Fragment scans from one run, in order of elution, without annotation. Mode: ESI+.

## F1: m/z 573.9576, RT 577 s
1) 572.2968	32
2) 571.3856	39
3) 570.8362	46
4) 566.3947	30
5) 565.8997	74
6) 565.3885	100
7) 541.8268	34
8) 540.3594	31
9) 537.9982	36
10) 526.9500	31
11) 514.2189	30
12) 504.9517	39
13) 504.2364	39
14) 498.2752	36
15) 489.1231	30
16) 446.8208	30
17) 438.2017	33
18) 437.2299	31
19) 435.2242	30
20) 421.2350	45
21) 396.7734	37
22) 333.1813	31
23) 320.1796	49
24) 303.1912	30
25) 247.2311	33
26) 243.8074	42
27) 210.1242	47
28) 188.1010	38
29) 178.1117	30
30) 133.0851	30
31) 131.0839	35

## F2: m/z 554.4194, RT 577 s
1) 552.5906	41
2) 552.3585	77
3) 551.8954	29
4) 551.6321	57
5) 551.3601	100
6) 543.3655	41
7) 520.9874	34
8) 513.0238	35
9) 385.1036	32
10) 380.7927	46
11) 379.9311	31
12) 332.7383	40
13) 329.2482	32
14) 327.2832	32
15) 326.3407	36
16) 312.3059	36
17) 298.1293	34
18) 255.0423	29
19) 241.0591	38
20) 239.1350	30
21) 236.1746	41
22) 232.9805	35
23) 232.1277	48
24) 226.2532	38
25) 216.9197	34
26) 177.1092	32
27) 155.0931	43
28) 155.0708	40
29) 145.0962	33
30) 111.1181	39

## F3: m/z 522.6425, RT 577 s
1) 520.5750	69
2) 520.3267	44
3) 519.8252	58
4) 519.4124	58
5) 519.3362	65
6) 519.2900	50
7) 497.1165	50
8) 451.1555	53
9) 411.1888	94
10) 388.8656	76
11) 385.2364	53
12) 385.0450	54
13) 347.1310	57
14) 337.2546	57
15) 331.2220	100
16) 313.1963	64
17) 311.2974	50
18) 310.2431	50
19) 291.2527	69
20) 284.2920	64
21) 279.9102	56
22) 271.3274	61
23) 271.2552	53
24) 270.3187	64
25) 266.1340	53
26) 197.1148	53
27) 184.8834	72
28) 104.1247	50

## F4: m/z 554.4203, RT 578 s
1) 552.3890	22
2) 552.3669	68
3) 551.8912	63
4) 551.6954	23
5) 551.3511	45
6) 544.9248	25
7) 544.8737	21
8) 543.8815	100
9) 543.3796	25
10) 534.5459	21
11) 531.6971	30
12) 492.5476	24
13) 489.1836	30
14) 487.3104	22
15) 464.5162	22
16) 444.8874	21
17) 417.2438	35
18) 416.0317	22
19) 415.8612	23
20) 402.2978	29
21) 352.9049	20
22) 309.1939	24
23) 298.1729	31
24) 254.1434	23
25) 232.1315	34
26) 210.1211	36
27) 173.9715	21
28) 166.0890	24
29) 158.9630	30
30) 133.0849	37
31) 129.9879	24
32) 127.1494	25

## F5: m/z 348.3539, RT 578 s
1) 346.2437	64
2) 343.8571	91
3) 309.2010	70
4) 218.1698	68
5) 204.1583	92
6) 176.1489	74
7) 131.8230	100

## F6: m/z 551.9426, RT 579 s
1) 544.3900	47
2) 544.2328	53
3) 543.8835	63
4) 543.3710	100
5) 541.3862	47
6) 540.9140	59
7) 520.0061	56
8) 496.6945	44
9) 465.2456	41
10) 456.3264	46
11) 418.2300	44
12) 417.2404	93
13) 406.2493	58
14) 395.2364	63
15) 358.7721	43
16) 333.1881	49
17) 313.2733	50
18) 298.1736	61
19) 254.1466	74
20) 241.0434	48
21) 226.9479	52
22) 211.2418	47
23) 188.1006	62
24) 183.1286	44
25) 144.0719	50
26) 131.0656	43
27) 123.1159	46
28) 111.1179	43
29) 84.8689	42

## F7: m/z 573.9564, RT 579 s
1) 572.3902	65
2) 572.3177	55
3) 571.3473	80
4) 570.8403	59
5) 565.3809	68
6) 557.4078	65
7) 552.5184	70
8) 548.4983	81
9) 541.3260	78
10) 536.2496	53
11) 530.7340	62
12) 509.1183	53
13) 471.3174	51
14) 452.8473	81
15) 439.2516	54
16) 438.7179	63
17) 385.3804	57
18) 378.2220	58
19) 362.9254	100
20) 353.9973	66
21) 336.2573	80
22) 333.2063	58
23) 320.1757	82
24) 313.2522	55
25) 302.2179	54
26) 289.9407	54
27) 282.2787	53
28) 277.2196	50
29) 273.2283	61
30) 271.9962	59
31) 210.1153	84
32) 171.0910	55
33) 144.0767	65
34) 133.0872	57

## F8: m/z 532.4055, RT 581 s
1) 530.8702	50
2) 530.6651	28
3) 530.5059	37
4) 530.3821	87
5) 529.8770	46
6) 527.2828	26
7) 521.8644	100
8) 521.3632	72
9) 518.0203	24
10) 516.7755	31
11) 516.5312	33
12) 514.4213	25
13) 499.8616	38
14) 498.2923	25
15) 488.2465	37
16) 465.2169	28
17) 395.7225	46
18) 395.2273	31
19) 391.1916	31
20) 380.2805	27
21) 358.7682	37
22) 358.2753	30
23) 342.1837	26
24) 239.1439	29
25) 226.9491	43
26) 221.1350	37
27) 210.1162	46
28) 188.1007	34
29) 177.1116	45
30) 144.0695	25

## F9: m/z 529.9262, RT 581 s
1) 527.2371	41
2) 525.2994	94
3) 522.8706	55
4) 522.3633	75
5) 521.8645	80
6) 521.3614	100
7) 519.0081	43
8) 512.4283	41
9) 512.0410	48
10) 510.5786	41
11) 464.0316	45
12) 443.3189	50
13) 442.3850	46
14) 429.2040	44
15) 395.2290	46
16) 379.2133	48
17) 358.2754	43
18) 341.3449	40
19) 333.1118	49
20) 321.1877	44
21) 298.1769	41
22) 290.9739	54
23) 254.1389	52
24) 253.2950	64
25) 226.9473	74
26) 210.1145	58
27) 188.1034	44
28) 173.0723	56

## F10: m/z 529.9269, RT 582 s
1) 527.3869	37
2) 527.2995	53
3) 524.3488	31
4) 522.3632	75
5) 521.8646	100
6) 521.3643	97
7) 509.8459	35
8) 477.8896	32
9) 467.8547	32
10) 465.2169	54
11) 438.2595	35
12) 404.2280	32
13) 395.7321	94
14) 395.2292	93
15) 393.2489	37
16) 392.7400	37
17) 377.2231	32
18) 314.7509	31
19) 298.6789	32
20) 289.1743	34
21) 276.1588	38
22) 254.1445	63
23) 232.1305	37
24) 188.1046	64
25) 166.0914	33
26) 156.1803	32
27) 133.0834	41
28) 130.1559	32

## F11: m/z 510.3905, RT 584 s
1) 508.8736	5
2) 508.8105	5
3) 508.5813	100
4) 508.3774	7
5) 508.3351	10
6) 508.2974	5
7) 507.8673	8
8) 507.8043	4
9) 507.3268	19
10) 500.8569	5
11) 500.3595	8
12) 499.8540	12
13) 499.3538	11
14) 476.8116	5
15) 470.3936	4
16) 461.8012	5
17) 445.4166	5
18) 421.2476	5
19) 405.2650	5
20) 402.8210	7
21) 374.2075	4
22) 373.7162	6
23) 373.2126	11
24) 371.1595	5
25) 336.1808	5
26) 328.2377	5
27) 298.1634	6
28) 254.1372	5
29) 243.1458	5
30) 233.1322	5
31) 210.1166	5
32) 188.1063	4
33) 177.1081	8
34) 173.0777	5
35) 133.0839	7

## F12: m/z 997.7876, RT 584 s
1) 995.6698	88
2) 994.6475	31
3) 993.7410	100
4) 993.4471	38
5) 939.8720	44
6) 866.4005	38
7) 782.5019	41
8) 761.0908	44
9) 717.5275	41
10) 703.4909	32
11) 674.4778	47
12) 673.3671	51
13) 660.2022	41
14) 637.2529	38
15) 601.0260	42
16) 534.2563	59
17) 531.2570	41
18) 527.1735	41
19) 522.3232	47
20) 510.2821	43
21) 465.2115	40
22) 455.9229	42
23) 455.3112	55
24) 429.3445	45
25) 420.8964	46
26) 420.7862	38
27) 418.9146	43
28) 413.2845	40
29) 397.2052	55
30) 375.2442	44
31) 353.1406	43
32) 329.1685	39
33) 235.1297	43
34) 226.9514	67
35) 173.1458	47
36) 133.0758	44

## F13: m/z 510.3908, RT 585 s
1) 508.8678	5
2) 508.5803	100
3) 508.3636	25
4) 508.3240	17
5) 508.1802	6
6) 507.8676	17
7) 507.3285	11
8) 500.8637	11
9) 500.3604	9
10) 499.8492	35
11) 499.3529	23
12) 472.5408	5
13) 472.1158	6
14) 471.1059	10
15) 402.2978	5
16) 373.7158	9
17) 373.2109	31
18) 358.2709	5
19) 306.8888	7
20) 276.1570	5
21) 265.1703	5
22) 254.1386	10
23) 232.1273	6
24) 210.1153	5
25) 188.1026	5
26) 181.1331	5
27) 177.1079	16
28) 172.1103	5

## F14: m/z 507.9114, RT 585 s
1) 500.3567	42
2) 499.9106	38
3) 499.8540	100
4) 499.3521	85
5) 494.7317	35
6) 481.2494	27
7) 439.2431	31
8) 374.2154	27
9) 373.7113	54
10) 373.2073	86
11) 362.2216	28
12) 358.7850	32
13) 358.2671	28
14) 337.2688	32
15) 336.7683	32
16) 314.2462	38
17) 292.2415	28
18) 276.1580	28
19) 254.2827	28
20) 254.1409	54
21) 249.1651	36
22) 240.0433	28
23) 238.1141	27
24) 210.1182	28
25) 188.1045	32
26) 166.0899	28
27) 161.1331	28

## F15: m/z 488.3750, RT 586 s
1) 486.4541	75
2) 486.3470	88
3) 486.2953	63
4) 486.1908	57
5) 485.8486	72
6) 485.7798	75
7) 485.3675	51
8) 485.2924	100
9) 485.1339	50
10) 478.3595	50
11) 477.3466	57
12) 453.7878	65
13) 413.2559	54
14) 383.2386	56
15) 383.1530	57
16) 379.2094	63
17) 363.2222	74
18) 362.2141	53
19) 352.8936	67
20) 351.2097	68
21) 350.2705	50
22) 317.3440	60
23) 307.1677	69
24) 231.9213	50
25) 219.2026	58
26) 217.9669	74
27) 213.0737	69
28) 199.1256	58
29) 193.1976	69
30) 188.1007	58
31) 177.1275	57
32) 166.0915	74
33) 159.9681	57
34) 144.0743	61
35) 133.0826	71
36) 129.9879	64

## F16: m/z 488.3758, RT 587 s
1) 486.8637	31
2) 486.2783	49
3) 485.7993	62
4) 485.3027	34
5) 485.2550	34
6) 478.3444	29
7) 477.8395	36
8) 477.6503	34
9) 477.3432	100
10) 469.2804	29
11) 455.8206	34
12) 424.8943	34
13) 419.2135	31
14) 391.1955	30
15) 389.4185	30
16) 358.8059	29
17) 358.2332	31
18) 357.2245	31
19) 351.7170	42
20) 351.1996	92
21) 336.7573	41
22) 336.2572	33
23) 326.2755	41
24) 276.1768	37
25) 276.1503	39
26) 254.1433	70
27) 210.1093	38
28) 205.1518	36
29) 185.1321	31
30) 155.0532	30
31) 135.0018	34
32) 132.9885	34

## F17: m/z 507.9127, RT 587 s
1) 505.2819	29
2) 499.8524	31
3) 499.3557	100
4) 492.4901	27
5) 455.2472	28
6) 441.3085	36
7) 437.2303	49
8) 424.1440	30
9) 381.7869	27
10) 378.3767	30
11) 373.7382	47
12) 373.2060	64
13) 342.1837	32
14) 336.2463	32
15) 331.1751	33
16) 320.6779	35
17) 314.2567	52
18) 257.1022	44
19) 254.1458	36
20) 232.1259	38
21) 221.1407	28
22) 193.1146	27
23) 188.1062	44
24) 166.0876	39
25) 149.0611	26
26) 124.0893	38

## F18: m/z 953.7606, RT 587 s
1) 951.5292	34
2) 950.7255	26
3) 949.9216	41
4) 949.7463	32
5) 943.4376	41
6) 921.8575	46
7) 909.6450	46
8) 865.5977	35
9) 863.5848	41
10) 830.4298	39
11) 822.5292	42
12) 796.7719	37
13) 753.5430	31
14) 695.4552	43
15) 685.4314	34
16) 669.2007	36
17) 612.2396	35
18) 600.4206	30
19) 577.4919	42
20) 576.4642	38
21) 539.3044	34
22) 508.5668	24
23) 502.2536	39
24) 420.8921	52
25) 418.3606	36
26) 394.3111	45
27) 379.2094	47
28) 336.9254	28
29) 335.2836	37
30) 320.8561	54
31) 315.2170	35
32) 271.2024	45
33) 270.9774	36
34) 251.0786	36
35) 226.9526	100
36) 213.1666	44

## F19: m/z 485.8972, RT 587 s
1) 483.3023	55
2) 478.3513	38
3) 477.8490	100
4) 471.9915	41
5) 465.2283	34
6) 461.2793	32
7) 455.3194	40
8) 443.3440	30
9) 421.2677	32
10) 353.2151	40
11) 352.2023	34
12) 351.6993	69
13) 351.1993	81
14) 315.1428	31
15) 283.0213	31
16) 276.1580	37
17) 266.0979	30
18) 254.2829	35
19) 254.1427	30
20) 225.2154	33
21) 222.1440	33
22) 221.1396	36
23) 218.1962	31
24) 216.9135	37
25) 210.1095	33
26) 166.0914	34
27) 144.0743	38
28) 133.0872	30
29) 71.9275	37

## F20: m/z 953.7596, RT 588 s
1) 950.7066	53
2) 949.7220	100
3) 948.7083	32
4) 945.8906	31
5) 923.1090	35
6) 860.3017	44
7) 753.7245	31
8) 733.4247	36
9) 725.4275	37
10) 716.9465	45
11) 708.2346	31
12) 697.5405	31
13) 608.4789	35
14) 601.2209	41
15) 599.4218	32
16) 567.2516	31
17) 559.4254	31
18) 555.2301	33
19) 517.4318	32
20) 484.2140	34
21) 437.2312	33
22) 422.9606	36
23) 411.1107	31
24) 406.9492	30
25) 381.2934	37
26) 374.0847	30
27) 373.3153	33
28) 355.2378	32
29) 342.1912	36
30) 270.9732	35
31) 267.0858	31
32) 243.9408	31
33) 217.0953	31
34) 200.9467	36
35) 133.0877	42
36) 97.0975	35

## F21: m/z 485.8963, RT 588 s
1) 484.3073	63
2) 484.2753	42
3) 483.3627	57
4) 483.2711	32
5) 483.0981	38
6) 482.8094	39
7) 478.8469	42
8) 478.3466	62
9) 477.8422	98
10) 477.3412	53
11) 456.3307	33
12) 421.2461	47
13) 421.2026	35
14) 419.2200	32
15) 358.7675	34
16) 352.2140	32
17) 351.2022	76
18) 336.2574	36
19) 298.1736	47
20) 292.2347	42
21) 279.9099	35
22) 276.1609	46
23) 258.1180	53
24) 232.1214	35
25) 221.1368	34
26) 210.1168	60
27) 178.1062	37
28) 177.1090	73
29) 165.1260	35
30) 158.9680	34
31) 133.0809	100

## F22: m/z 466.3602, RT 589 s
1) 464.4562	40
2) 464.3380	40
3) 464.2789	69
4) 464.2435	42
5) 463.8517	49
6) 463.7701	95
7) 463.2784	63
8) 456.3392	39
9) 455.3317	79
10) 446.3493	42
11) 403.1964	43
12) 401.3604	57
13) 399.2423	39
14) 382.3900	40
15) 330.6902	43
16) 330.1982	54
17) 329.6957	100
18) 329.1865	73
19) 270.3119	47
20) 265.9599	48
21) 243.9377	69
22) 226.9439	41
23) 200.8592	37
24) 197.1090	39
25) 172.1208	50
26) 166.0837	58
27) 165.0518	56
28) 159.9606	40
29) 155.1449	51
30) 129.9857	43
31) 123.9431	47

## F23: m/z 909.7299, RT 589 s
1) 907.7041	55
2) 906.5870	40
3) 905.7245	36
4) 858.0035	40
5) 832.5533	42
6) 787.8380	42
7) 779.8208	39
8) 770.8367	40
9) 692.8287	40
10) 643.3910	35
11) 637.9260	50
12) 572.8390	42
13) 540.8632	46
14) 488.7744	50
15) 448.3697	44
16) 430.9159	41
17) 362.9259	95
18) 347.9764	36
19) 330.2416	43
20) 318.8667	38
21) 314.1369	40
22) 313.1677	50
23) 294.9372	55
24) 283.2613	40
25) 270.9797	46
26) 253.1451	60
27) 242.9223	36
28) 239.9694	47
29) 229.0091	41
30) 226.9491	100
31) 191.1012	42
32) 180.1196	61
33) 177.1090	42
34) 158.9630	72
35) 156.9896	38
36) 109.0655	35

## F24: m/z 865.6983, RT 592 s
1) 863.5846	38
2) 861.6811	51
3) 835.4667	38
4) 817.9243	43
5) 806.1068	38
6) 798.5030	33
7) 795.4974	38
8) 759.8008	46
9) 745.5461	39
10) 728.8132	37
11) 708.6634	36
12) 677.5042	38
13) 619.2913	46
14) 583.2497	32
15) 549.4167	33
16) 480.5557	36
17) 473.9564	37
18) 473.1007	90
19) 471.0971	34
20) 467.5534	37
21) 465.2112	33
22) 456.2456	37
23) 445.3072	34
24) 420.8799	38
25) 383.3049	33
26) 361.2376	37
27) 337.0678	38
28) 322.9877	35
29) 306.8888	35
30) 262.1201	34
31) 226.9528	100
32) 209.0350	43
33) 201.0369	36
34) 195.0024	34
35) 158.9655	51
36) 153.0871	36

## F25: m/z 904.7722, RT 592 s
1) 902.0387	24
2) 846.2864	26
3) 841.4680	25
4) 840.8708	23
5) 839.4653	34
6) 837.6194	29
7) 788.3573	26
8) 770.8552	58
9) 766.5186	23
10) 765.5657	26
11) 702.8534	23
12) 642.1649	25
13) 640.4766	40
14) 635.8718	23
15) 634.8749	30
16) 589.3547	24
17) 581.2761	26
18) 572.9246	27
19) 566.8865	67
20) 498.9118	30
21) 443.9351	30
22) 440.8712	26
23) 430.9208	23
24) 400.3643	26
25) 399.2184	33
26) 362.9251	60
27) 339.2782	25
28) 329.1358	29
29) 288.9171	23
30) 265.9551	23
31) 226.9519	100
32) 220.9385	23
33) 216.9194	28
34) 177.1169	52
35) 157.1317	28
36) 131.0701	24

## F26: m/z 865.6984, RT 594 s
1) 863.6636	48
2) 863.2814	33
3) 862.6833	47
4) 861.6591	80
5) 853.4924	33
6) 837.0211	39
7) 810.2938	40
8) 796.6265	35
9) 774.5065	41
10) 737.1754	36
11) 728.8046	33
12) 684.1769	36
13) 649.3816	33
14) 592.8337	35
15) 586.2383	35
16) 565.2346	39
17) 541.8913	33
18) 524.8368	32
19) 504.0753	40
20) 503.0794	33
21) 473.1096	39
22) 471.1041	64
23) 464.9841	33
24) 398.2491	44
25) 388.2534	34
26) 329.1758	38
27) 314.2746	37
28) 294.9388	49
29) 260.8878	33
30) 226.9485	100
31) 218.9200	42
32) 216.1348	36
33) 199.0752	31
34) 133.0827	40
35) 129.9857	33
36) 117.0950	33

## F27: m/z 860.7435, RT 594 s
1) 860.7325	100
2) 858.7502	65
3) 858.6452	56
4) 843.6320	92
5) 816.2411	67
6) 813.5031	56
7) 794.5665	58
8) 750.8757	61
9) 733.8024	61
10) 726.9078	56
11) 722.8360	68
12) 658.8072	62
13) 566.5079	58
14) 487.8556	62
15) 478.9346	71
16) 471.1302	70
17) 471.0931	58
18) 469.9434	62
19) 458.8553	89
20) 458.8169	58
21) 401.9409	71
22) 341.3489	61
23) 332.0016	65
24) 320.8599	64
25) 307.2726	73
26) 287.1645	91
27) 270.9878	76
28) 228.1037	62
29) 226.9481	67
30) 221.1406	76
31) 200.9496	85
32) 178.1115	67
33) 133.0867	56
34) 118.1115	58
35) 114.1337	70
36) 113.1346	62

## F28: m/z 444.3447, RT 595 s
1) 442.3124	62
2) 442.2995	59
3) 441.7691	88
4) 441.3522	62
5) 441.2931	29
6) 433.8180	100
7) 426.3155	42
8) 408.1751	40
9) 402.2904	35
10) 399.1753	32
11) 391.1569	33
12) 384.3621	42
13) 377.2015	46
14) 375.1521	32
15) 373.9043	42
16) 341.1911	32
17) 316.1545	36
18) 260.0787	32
19) 242.9227	38
20) 226.9614	29
21) 163.1071	43
22) 158.9621	44

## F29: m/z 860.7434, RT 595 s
1) 858.6265	48
2) 858.5519	49
3) 842.8295	54
4) 794.4978	44
5) 753.8511	46
6) 597.8110	46
7) 595.4293	47
8) 591.3671	44
9) 587.8879	47
10) 587.7817	49
11) 585.8680	54
12) 545.3066	45
13) 510.2827	44
14) 489.3208	44
15) 471.1022	69
16) 453.1826	52
17) 437.9311	48
18) 430.9178	56
19) 393.2456	55
20) 391.2434	44
21) 388.8461	46
22) 373.9351	56
23) 362.9293	55
24) 359.2251	49
25) 333.9810	46
26) 300.9800	45
27) 283.2864	44
28) 282.9415	45
29) 276.2500	56
30) 274.9781	47
31) 253.2816	48
32) 226.9516	100
33) 185.1189	55
34) 172.1105	54
35) 151.1361	48
36) 133.0866	91

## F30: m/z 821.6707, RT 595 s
1) 819.4744	100
2) 818.6447	71
3) 817.5067	48
4) 786.5214	51
5) 754.5592	91
6) 753.6162	70
7) 702.8651	83
8) 697.4310	48
9) 693.9511	69
10) 676.8994	51
11) 671.3503	65
12) 617.3031	49
13) 611.9257	53
14) 536.9050	56
15) 518.1752	62
16) 509.5906	45
17) 496.1853	52
18) 466.2169	66
19) 465.9763	47
20) 465.1261	60
21) 434.1787	78
22) 391.9759	49
23) 371.1636	61
24) 363.9248	47
25) 313.2773	52
26) 302.2460	58
27) 275.9029	57
28) 254.9852	45
29) 252.8701	48
30) 245.1485	56
31) 243.9442	45
32) 230.9317	48
33) 223.2223	71
34) 217.1220	75
35) 193.1066	45
36) 134.0903	47

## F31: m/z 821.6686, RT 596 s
1) 819.6702	45
2) 819.5872	33
3) 819.5190	28
4) 818.6472	46
5) 817.5126	52
6) 799.7866	28
7) 757.1436	32
8) 751.5360	29
9) 685.2969	29
10) 656.6033	30
11) 655.6210	46
12) 655.5816	31
13) 638.1528	28
14) 556.1782	30
15) 536.5958	35
16) 465.0015	28
17) 453.2544	33
18) 448.9222	30
19) 447.9151	41
20) 446.8797	28
21) 441.2892	28
22) 430.9019	34
23) 393.0599	28
24) 375.2444	28
25) 362.9155	37
26) 337.1267	31
27) 289.1769	32
28) 287.1545	30
29) 243.9348	36
30) 230.9952	30
31) 226.9500	100
32) 191.0546	29
33) 148.0886	35
34) 140.1131	40
35) 133.0920	39
36) 106.9499	30

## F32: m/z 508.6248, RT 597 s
1) 506.4707	56
2) 506.3932	38
3) 505.4257	51
4) 505.3496	68
5) 499.3329	69
6) 492.5481	100
7) 471.0959	62
8) 443.7763	66
9) 441.2843	68
10) 439.4022	54
11) 439.1578	65
12) 438.2725	59
13) 373.1580	66
14) 371.9481	55
15) 371.1617	55
16) 348.1772	69
17) 343.1345	52
18) 337.1304	54
19) 310.9604	66
20) 288.9851	70
21) 226.9516	52
22) 205.1635	59
23) 179.1755	66
24) 178.9918	65
25) 172.1209	83
26) 156.0735	68

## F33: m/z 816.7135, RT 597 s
1) 815.0708	44
2) 815.0106	60
3) 814.7016	40
4) 814.6245	44
5) 814.5614	44
6) 800.6141	59
7) 776.3744	38
8) 671.4892	44
9) 655.6091	64
10) 654.5892	100
11) 646.4266	43
12) 636.5945	48
13) 591.4896	39
14) 553.4689	38
15) 545.2971	39
16) 540.8914	45
17) 498.8839	38
18) 465.1088	43
19) 430.9174	38
20) 411.9063	43
21) 399.1950	40
22) 396.2899	43
23) 379.9117	50
24) 375.2444	38
25) 369.0179	40
26) 338.1359	42
27) 311.9261	44
28) 235.9178	44
29) 234.9224	38
30) 229.1901	49
31) 226.9534	42
32) 200.9525	60
33) 179.1303	61
34) 141.1586	40
35) 133.0805	45
36) 109.0968	41

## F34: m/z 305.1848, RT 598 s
1) 303.2465	45
2) 303.1906	38
3) 303.1373	41
4) 303.1048	100
5) 287.1173	81
6) 268.1635	44
7) 264.0538	35
8) 239.9110	45
9) 238.2740	50
10) 217.2069	37
11) 187.1333	55
12) 169.1031	46
13) 164.9011	38
14) 158.9606	39
15) 149.0286	54
16) 148.1080	39
17) 125.0912	36

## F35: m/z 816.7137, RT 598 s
1) 814.5675	66
2) 813.6169	45
3) 813.5110	100
4) 716.5634	35
5) 678.4323	40
6) 654.5927	88
7) 637.6029	35
8) 591.4849	53
9) 589.5002	47
10) 585.4583	35
11) 545.2226	43
12) 514.8055	38
13) 507.2749	36
14) 498.9016	40
15) 446.8964	44
16) 367.2233	37
17) 362.9254	39
18) 321.2344	41
19) 314.2853	46
20) 313.2715	36
21) 298.2783	48
22) 272.9785	41
23) 267.0827	35
24) 263.2460	37
25) 259.9181	45
26) 259.2096	35
27) 253.0693	35
28) 242.9226	38
29) 233.2265	39
30) 226.9498	48
31) 178.1196	44
32) 165.1465	43
33) 162.0464	41
34) 158.9606	34
35) 133.0846	39
36) 113.1367	56

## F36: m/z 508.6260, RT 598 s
1) 506.9030	53
2) 506.5715	57
3) 499.8710	76
4) 499.3506	69
5) 464.3150	59
6) 442.8628	62
7) 441.2997	44
8) 437.2331	100
9) 431.1567	66
10) 421.2233	74
11) 373.2310	76
12) 306.8925	59
13) 301.9622	56
14) 282.3257	54
15) 270.3189	76
16) 265.1026	68
17) 226.9530	74
18) 200.9553	66
19) 172.1130	69
20) 158.0161	65
21) 144.0721	54
22) 116.0508	69

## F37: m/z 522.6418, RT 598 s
1) 520.5776	65
2) 519.8341	55
3) 519.4141	55
4) 519.3170	58
5) 518.8682	59
6) 502.2898	61
7) 488.8448	83
8) 488.3437	74
9) 478.3295	61
10) 457.7435	100
11) 453.1653	67
12) 412.3223	59
13) 411.1901	64
14) 388.8576	83
15) 385.1737	58
16) 379.9154	58
17) 371.1808	71
18) 367.9788	55
19) 362.2561	79
20) 359.1721	73
21) 335.2548	58
22) 305.1728	58
23) 296.0677	56
24) 284.2181	65
25) 270.3219	56
26) 259.0494	58
27) 237.1940	74
28) 231.0949	62
29) 207.1349	64
30) 204.1784	65
31) 181.9511	65

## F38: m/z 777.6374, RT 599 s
1) 775.5480	29
2) 775.4764	100
3) 774.6010	46
4) 773.6146	34
5) 773.4741	39
6) 755.4852	63
7) 740.4534	43
8) 724.4903	57
9) 720.8206	52
10) 709.8512	43
11) 707.4515	48
12) 644.3458	38
13) 635.1450	57
14) 622.4008	40
15) 541.3033	39
16) 527.1371	42
17) 523.3882	51
18) 496.2870	48
19) 470.2992	34
20) 451.1046	38
21) 430.9189	60
22) 374.8089	43
23) 362.9252	81
24) 347.2310	61
25) 298.8615	38
26) 293.2905	47
27) 283.9866	48
28) 279.1947	43
29) 230.9830	45
30) 226.9509	90
31) 216.9137	44
32) 185.0430	47
33) 167.1035	39
34) 155.9716	46

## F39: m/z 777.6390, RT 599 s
1) 775.9230	58
2) 775.6317	53
3) 774.6277	93
4) 774.4522	95
5) 773.6257	62
6) 693.9037	51
7) 644.3258	58
8) 641.8782	55
9) 592.4417	62
10) 585.5595	68
11) 585.5258	51
12) 533.3004	53
13) 515.9849	57
14) 504.8756	74
15) 504.3302	51
16) 494.5774	55
17) 489.8270	71
18) 475.2663	59
19) 457.2797	54
20) 456.3015	76
21) 412.1326	61
22) 398.0944	62
23) 393.2890	58
24) 385.2207	91
25) 383.1262	53
26) 364.0803	61
27) 361.1171	74
28) 358.2073	57
29) 345.2241	57
30) 331.2009	59
31) 294.9355	55
32) 291.2357	50
33) 242.9195	57
34) 226.9483	100
35) 165.0060	63
36) 149.0929	51

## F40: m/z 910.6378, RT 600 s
1) 910.6437	46
2) 908.4523	25
3) 906.7017	36
4) 821.6061	25
5) 813.7590	24
6) 777.3284	31
7) 771.1656	25
8) 770.8691	30
9) 761.4647	27
10) 747.4989	27
11) 719.6619	30
12) 631.3326	67
13) 571.7161	24
14) 566.8936	26
15) 558.5837	26
16) 522.6738	25
17) 522.6098	27
18) 508.5802	39
19) 494.5774	35
20) 469.2715	30
21) 437.1817	24
22) 430.9092	25
23) 413.2807	24
24) 405.1331	27
25) 393.2730	25
26) 363.9322	39
27) 363.1999	24
28) 362.9224	30
29) 329.2518	23
30) 327.1680	27
31) 319.2936	23
32) 265.9587	23
33) 227.9536	25
34) 226.9476	100
35) 185.0404	27
36) 158.9653	32

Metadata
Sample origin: Cyanobacteria
Mass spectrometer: maXis
Preparation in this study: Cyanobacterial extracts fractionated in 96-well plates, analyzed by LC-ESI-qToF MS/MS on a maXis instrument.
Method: LC-ESI-qToF MS/MS, maXis
Title: Cyanobacteria
